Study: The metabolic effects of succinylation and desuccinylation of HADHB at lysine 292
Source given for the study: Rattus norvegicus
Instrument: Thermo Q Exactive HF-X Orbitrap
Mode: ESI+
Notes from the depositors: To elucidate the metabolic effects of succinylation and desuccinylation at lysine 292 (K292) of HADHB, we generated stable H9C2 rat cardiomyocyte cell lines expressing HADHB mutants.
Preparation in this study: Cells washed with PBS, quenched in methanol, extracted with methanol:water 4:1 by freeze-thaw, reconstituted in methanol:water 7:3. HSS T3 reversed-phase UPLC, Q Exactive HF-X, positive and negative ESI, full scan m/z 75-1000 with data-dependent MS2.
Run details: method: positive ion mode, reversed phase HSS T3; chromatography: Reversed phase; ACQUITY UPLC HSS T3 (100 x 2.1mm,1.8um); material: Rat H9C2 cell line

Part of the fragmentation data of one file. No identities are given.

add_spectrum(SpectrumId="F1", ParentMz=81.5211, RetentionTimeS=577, mass_to_charge=np.array([53.0394, 54.0343, 54.0424, 56.9656, 62.0242, 65.0390, 66.0472, 71.0294, 79.0180, 79.0550]), int=np.array([198, 29, 24, 381, 73, 42, 21, 191, 20, 999]))

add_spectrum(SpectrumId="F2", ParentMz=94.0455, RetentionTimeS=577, mass_to_charge=np.array([53.0394, 55.0548, 62.0246, 63.0234, 67.0549, 71.0294, 72.0282, 77.0389, 80.0352, 82.0142, 91.0551]), int=np.array([35, 28, 410, 26, 138, 999, 71, 22, 33, 40, 50]))

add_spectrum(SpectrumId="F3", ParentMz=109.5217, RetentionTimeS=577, mass_to_charge=np.array([68.9939, 72.9375, 77.0019, 77.9994, 86.0070, 87.0046]), int=np.array([21, 24, 71, 999, 46, 767]))

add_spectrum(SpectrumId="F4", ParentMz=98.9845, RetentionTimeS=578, mass_to_charge=np.array([56.9656, 57.9350, 70.0657, 71.0500, 72.9377, 77.9995, 78.9991, 80.9741, 81.0705, 87.0046, 88.0046, 90.9479, 97.0096, 98.9840]), int=np.array([22, 6, 5, 13, 13, 163, 24, 10, 23, 127, 82, 5, 6, 999]))

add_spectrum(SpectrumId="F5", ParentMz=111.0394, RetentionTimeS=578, mass_to_charge=np.array([69.0702, 70.9421, 70.9582, 77.9994, 78.9992, 79.9975, 87.0046, 88.0046, 89.0020, 97.0096]), int=np.array([27, 21, 33, 367, 345, 59, 285, 999, 183, 88]))

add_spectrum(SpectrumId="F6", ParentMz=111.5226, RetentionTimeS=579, mass_to_charge=np.array([69.0704, 70.9426, 70.9581, 78.9991, 79.9975, 88.0046, 89.0020, 97.0096, 98.0079]), int=np.array([27, 30, 45, 308, 112, 999, 321, 90, 22]))

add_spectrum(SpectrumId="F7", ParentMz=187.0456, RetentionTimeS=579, mass_to_charge=np.array([102.9976, 121.0078, 139.0178, 144.0103, 145.0076, 145.9669, 145.9897, 146.0199, 159.0705, 163.0171, 163.9778, 164.0204, 164.0295, 181.0282, 182.0311]), int=np.array([26, 199, 92, 60, 63, 32, 32, 82, 72, 999, 35, 75, 72, 509, 59]))

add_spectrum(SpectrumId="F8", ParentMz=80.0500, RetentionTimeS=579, mass_to_charge=np.array([53.0394, 80.0497]), int=np.array([13, 999]))

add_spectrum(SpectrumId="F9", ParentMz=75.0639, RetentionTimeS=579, mass_to_charge=np.array([74.0604, 74.0964, 75.0638]), int=np.array([999, 6, 81]))

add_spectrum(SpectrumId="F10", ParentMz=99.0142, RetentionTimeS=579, mass_to_charge=np.array([55.0548, 56.9655, 57.9355, 71.0500, 72.9377, 77.9994, 78.9992, 80.9741, 81.0706, 87.0046, 88.0046, 90.9479, 97.0096]), int=np.array([29, 130, 45, 87, 89, 999, 117, 42, 122, 639, 519, 36, 34]))

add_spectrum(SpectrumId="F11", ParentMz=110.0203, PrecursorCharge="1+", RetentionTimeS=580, mass_to_charge=np.array([68.9939, 77.9994, 78.9991, 87.0046, 88.0045, 97.0095]), int=np.array([21, 999, 117, 669, 335, 27]))

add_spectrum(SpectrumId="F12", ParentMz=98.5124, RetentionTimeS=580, mass_to_charge=np.array([53.0390, 56.9656, 57.9355, 70.0657, 71.0500, 72.9377, 77.9994, 78.9992, 79.0550, 80.9741, 81.0704, 86.0070, 87.0046, 88.0046, 90.9488]), int=np.array([24, 249, 30, 47, 71, 96, 999, 69, 35, 52, 105, 44, 795, 192, 46]))

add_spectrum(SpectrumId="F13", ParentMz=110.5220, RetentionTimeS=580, mass_to_charge=np.array([68.9937, 69.0704, 72.9376, 77.9994, 78.9991, 87.0046, 88.0046, 97.0095]), int=np.array([28, 24, 28, 999, 282, 715, 812, 58]))

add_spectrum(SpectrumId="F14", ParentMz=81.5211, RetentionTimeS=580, mass_to_charge=np.array([53.0390, 54.0343, 54.0424, 56.9652, 62.0242, 65.0392, 66.0467, 71.0295, 79.0550]), int=np.array([247, 25, 25, 401, 88, 49, 27, 184, 999]))

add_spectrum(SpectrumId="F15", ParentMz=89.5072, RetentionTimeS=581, mass_to_charge=np.array([56.9656, 72.0452, 72.0813, 72.9376, 73.0480, 77.9994, 87.0046]), int=np.array([36, 999, 141, 39, 28, 150, 130]))

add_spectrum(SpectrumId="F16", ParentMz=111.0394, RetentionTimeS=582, mass_to_charge=np.array([69.0704, 70.9581, 77.9995, 78.9991, 79.9975, 87.0046, 88.0046, 89.0020, 97.0096]), int=np.array([31, 31, 309, 308, 62, 226, 999, 168, 85]))

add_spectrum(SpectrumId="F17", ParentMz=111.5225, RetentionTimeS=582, mass_to_charge=np.array([69.0703, 70.9420, 70.9581, 78.9992, 79.9975, 88.0046, 89.0020, 97.0097, 98.0080]), int=np.array([21, 25, 48, 293, 99, 999, 334, 81, 23]))

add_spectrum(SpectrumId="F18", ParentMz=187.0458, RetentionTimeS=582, mass_to_charge=np.array([102.9976, 121.0078, 139.0178, 144.0102, 145.0076, 145.9669, 145.9894, 146.0200, 159.0705, 163.0171, 163.9778, 164.0204, 164.0317, 181.0282, 182.0312]), int=np.array([26, 194, 88, 60, 65, 34, 27, 68, 70, 999, 42, 81, 51, 508, 65]))

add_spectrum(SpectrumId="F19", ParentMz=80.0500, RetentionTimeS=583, mass_to_charge=np.array([53.0394, 61.0289, 80.0497]), int=np.array([18, 5, 999]))

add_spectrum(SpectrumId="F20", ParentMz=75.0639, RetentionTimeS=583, mass_to_charge=np.array([74.0604, 74.0965, 75.0638]), int=np.array([999, 5, 78]))

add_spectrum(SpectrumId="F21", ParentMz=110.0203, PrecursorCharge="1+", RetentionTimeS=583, mass_to_charge=np.array([67.0549, 72.9377, 77.0019, 77.9994, 78.9998, 81.0704, 87.0046, 88.0045, 97.0097]), int=np.array([32, 23, 30, 999, 143, 21, 797, 461, 37]))

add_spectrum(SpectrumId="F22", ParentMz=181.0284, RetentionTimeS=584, mass_to_charge=np.array([55.0548, 56.9655, 57.0704, 89.0598, 98.9757, 107.0703, 116.9856, 134.9969, 140.0008, 140.9504, 140.9665, 157.9651, 157.9800, 158.0123, 158.9761, 163.0173, 181.0282]), int=np.array([20, 21, 26, 48, 999, 31, 390, 91, 46, 70, 76, 22, 27, 23, 191, 219, 72]))

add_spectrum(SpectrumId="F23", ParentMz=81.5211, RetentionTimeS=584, mass_to_charge=np.array([53.0394, 55.0548, 56.9656, 62.0247, 65.0391, 66.0472, 71.0294, 79.0549]), int=np.array([217, 20, 388, 64, 40, 26, 156, 999]))

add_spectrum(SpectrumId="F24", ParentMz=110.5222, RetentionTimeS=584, mass_to_charge=np.array([55.0548, 68.9940, 69.0703, 72.9377, 77.9994, 78.9991, 87.0046, 88.0046, 97.0097]), int=np.array([21, 23, 36, 29, 999, 308, 789, 966, 76]))

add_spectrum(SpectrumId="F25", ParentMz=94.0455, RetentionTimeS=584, mass_to_charge=np.array([53.0393, 55.0548, 62.0246, 63.0235, 67.0549, 71.0294, 71.0737, 72.0282, 77.0388, 80.0352, 82.0144, 91.0550]), int=np.array([40, 42, 516, 24, 215, 999, 23, 92, 33, 39, 39, 69]))

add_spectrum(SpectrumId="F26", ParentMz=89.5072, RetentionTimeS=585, mass_to_charge=np.array([56.9655, 72.0452, 72.0813, 72.9376, 73.0481, 77.9994, 87.0045]), int=np.array([45, 999, 139, 40, 32, 127, 114]))

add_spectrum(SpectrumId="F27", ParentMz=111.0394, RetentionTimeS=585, mass_to_charge=np.array([69.0703, 70.9587, 77.9995, 78.9999, 79.9974, 87.0046, 88.0046, 89.0020, 97.0096]), int=np.array([40, 35, 266, 289, 54, 238, 999, 187, 85]))

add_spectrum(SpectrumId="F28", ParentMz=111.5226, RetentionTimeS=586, mass_to_charge=np.array([69.0704, 70.9422, 70.9588, 78.9999, 79.9974, 88.0046, 89.0020, 97.0096, 98.0081]), int=np.array([26, 25, 54, 280, 87, 999, 310, 93, 33]))

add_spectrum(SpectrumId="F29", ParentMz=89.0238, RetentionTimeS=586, mass_to_charge=np.array([70.0657, 72.0452, 72.0813, 72.9377, 77.9994, 87.0046, 89.0237]), int=np.array([25, 999, 59, 29, 116, 100, 174]))

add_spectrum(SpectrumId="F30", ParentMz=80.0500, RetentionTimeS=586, mass_to_charge=np.array([53.0394, 80.0497]), int=np.array([17, 999]))

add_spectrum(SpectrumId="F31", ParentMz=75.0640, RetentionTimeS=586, mass_to_charge=np.array([74.0604, 75.0638]), int=np.array([999, 79]))

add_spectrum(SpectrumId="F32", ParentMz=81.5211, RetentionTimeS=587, mass_to_charge=np.array([53.0393, 55.0548, 56.9655, 62.0246, 65.0390, 66.0471, 71.0300, 79.0549]), int=np.array([202, 25, 382, 72, 46, 31, 141, 999]))

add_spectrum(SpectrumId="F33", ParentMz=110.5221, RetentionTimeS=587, mass_to_charge=np.array([55.0548, 69.0703, 72.9375, 77.9994, 78.9991, 87.0046, 88.0046, 97.0097]), int=np.array([22, 47, 24, 766, 316, 617, 999, 82]))

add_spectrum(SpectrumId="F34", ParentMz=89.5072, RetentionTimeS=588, mass_to_charge=np.array([56.9655, 72.0452, 72.0813, 72.9377, 73.0481, 77.9994, 87.0045]), int=np.array([39, 999, 135, 36, 32, 112, 111]))

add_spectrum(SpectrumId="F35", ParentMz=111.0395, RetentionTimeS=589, mass_to_charge=np.array([69.0704, 70.9587, 77.9994, 78.9991, 79.9974, 87.0046, 88.0046, 89.0020, 97.0097]), int=np.array([41, 39, 199, 271, 60, 177, 999, 183, 89]))

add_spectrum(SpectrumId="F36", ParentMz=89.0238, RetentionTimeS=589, mass_to_charge=np.array([70.0658, 72.0446, 72.0815, 72.9378, 77.9995, 87.0047, 89.0238]), int=np.array([27, 999, 42, 22, 79, 83, 220]))

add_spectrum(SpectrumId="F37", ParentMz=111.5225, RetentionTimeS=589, mass_to_charge=np.array([69.0703, 70.9427, 70.9587, 78.9991, 79.9974, 88.0046, 89.0020, 97.0096, 98.0080]), int=np.array([36, 28, 59, 259, 107, 999, 344, 97, 30]))

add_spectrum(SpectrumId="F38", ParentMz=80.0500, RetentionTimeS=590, mass_to_charge=np.array([53.0393, 61.0290, 80.0497]), int=np.array([16, 7, 999]))

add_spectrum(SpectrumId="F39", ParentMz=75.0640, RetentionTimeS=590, mass_to_charge=np.array([74.0604, 75.0638]), int=np.array([999, 75]))

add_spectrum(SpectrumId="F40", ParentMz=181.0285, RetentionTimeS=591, mass_to_charge=np.array([55.0548, 57.0704, 80.9459, 89.0607, 98.9756, 101.0968, 107.0704, 116.9649, 116.9856, 134.9969, 139.9817, 140.0005, 140.9522, 140.9665, 145.0077, 157.9651, 157.9800, 158.0123, 158.9760, 163.0172, 163.1338, 181.0282]), int=np.array([25, 37, 21, 67, 999, 24, 49, 62, 400, 105, 21, 38, 64, 103, 26, 20, 35, 27, 259, 373, 23, 157]))

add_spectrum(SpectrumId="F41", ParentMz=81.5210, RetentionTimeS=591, mass_to_charge=np.array([53.0393, 56.9655, 62.0245, 65.0389, 66.0471, 71.0294, 79.0187, 79.0550]), int=np.array([227, 377, 77, 42, 35, 177, 21, 999]))

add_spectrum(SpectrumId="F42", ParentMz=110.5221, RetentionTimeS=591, mass_to_charge=np.array([69.0703, 72.9377, 77.9994, 78.9991, 87.0046, 88.0045, 97.0097]), int=np.array([43, 20, 729, 317, 581, 999, 74]))

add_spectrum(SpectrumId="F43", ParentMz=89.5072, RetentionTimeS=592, mass_to_charge=np.array([56.9656, 72.0452, 72.0814, 72.9377, 73.0482, 77.9995, 87.0046]), int=np.array([48, 999, 137, 28, 37, 85, 95]))

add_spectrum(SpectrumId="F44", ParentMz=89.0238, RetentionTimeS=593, mass_to_charge=np.array([70.0657, 72.0452, 72.0814, 72.9377, 77.9994, 87.0047, 89.0237]), int=np.array([26, 999, 51, 26, 93, 74, 214]))

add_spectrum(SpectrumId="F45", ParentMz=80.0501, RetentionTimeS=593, mass_to_charge=np.array([53.0394, 61.0289, 80.0497]), int=np.array([17, 5, 999]))

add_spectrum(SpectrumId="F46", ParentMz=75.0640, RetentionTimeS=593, mass_to_charge=np.array([74.0604, 75.0638]), int=np.array([999, 74]))

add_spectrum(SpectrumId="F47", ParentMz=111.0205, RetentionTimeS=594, mass_to_charge=np.array([69.0703, 70.9587, 77.9994, 78.9999, 79.9975, 87.0045, 88.0046, 89.0029, 97.0096]), int=np.array([47, 38, 238, 271, 36, 190, 999, 135, 96]))

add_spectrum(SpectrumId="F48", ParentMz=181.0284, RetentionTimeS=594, mass_to_charge=np.array([57.0705, 80.9460, 89.0597, 98.9756, 107.0704, 116.9658, 116.9856, 119.9785, 121.0079, 121.1007, 134.9969, 139.9693, 140.0010, 140.9522, 140.9665, 145.0075, 157.9801, 158.0121, 158.9760, 163.0172, 163.9687, 181.0286]), int=np.array([33, 32, 68, 999, 47, 114, 409, 29, 41, 34, 113, 33, 41, 60, 157, 47, 76, 30, 412, 589, 35, 245]))

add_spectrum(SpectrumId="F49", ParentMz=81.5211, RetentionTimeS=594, mass_to_charge=np.array([53.0393, 56.9655, 62.0246, 65.0390, 66.0471, 71.0294, 79.0182, 79.0550]), int=np.array([214, 359, 74, 42, 33, 172, 28, 999]))

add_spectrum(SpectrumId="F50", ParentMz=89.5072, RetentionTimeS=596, mass_to_charge=np.array([56.9656, 72.0453, 72.0814, 72.9376, 73.0481, 77.9995, 87.0047]), int=np.array([47, 999, 163, 24, 35, 85, 81]))

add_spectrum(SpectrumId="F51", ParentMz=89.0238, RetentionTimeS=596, mass_to_charge=np.array([70.0657, 72.0452, 72.0813, 77.9994, 87.0045, 89.0237]), int=np.array([25, 999, 47, 74, 58, 237]))

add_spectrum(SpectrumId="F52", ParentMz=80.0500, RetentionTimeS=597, mass_to_charge=np.array([53.0393, 61.0290, 80.0497]), int=np.array([17, 8, 999]))

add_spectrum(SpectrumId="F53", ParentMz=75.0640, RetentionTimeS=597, mass_to_charge=np.array([74.0604, 75.0638]), int=np.array([999, 72]))

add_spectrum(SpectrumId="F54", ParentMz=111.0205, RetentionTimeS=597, mass_to_charge=np.array([69.0704, 70.9587, 77.9994, 78.9991, 79.9975, 87.0046, 88.0046, 89.0020, 97.0097]), int=np.array([52, 36, 190, 246, 39, 154, 999, 153, 89]))

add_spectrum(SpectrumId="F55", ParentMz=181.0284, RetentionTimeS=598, mass_to_charge=np.array([55.0548, 57.0705, 80.9453, 89.0598, 98.9756, 101.0967, 107.0705, 116.9656, 116.9855, 121.0076, 134.9968, 140.0011, 140.9522, 140.9665, 145.0078, 157.9800, 158.0120, 158.9760, 163.0172, 163.1334, 163.9687, 181.0284]), int=np.array([26, 30, 28, 79, 999, 29, 49, 94, 405, 31, 109, 38, 52, 140, 43, 60, 29, 362, 508, 25, 25, 200]))

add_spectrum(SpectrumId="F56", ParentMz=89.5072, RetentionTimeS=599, mass_to_charge=np.array([56.9655, 72.0451, 72.0813, 73.0481, 77.9994, 87.0045]), int=np.array([48, 999, 154, 32, 73, 59]))

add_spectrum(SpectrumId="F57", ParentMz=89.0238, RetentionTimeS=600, mass_to_charge=np.array([70.0659, 72.0452, 72.0813, 77.9994, 87.0046, 89.0237]), int=np.array([21, 999, 42, 50, 50, 273]))
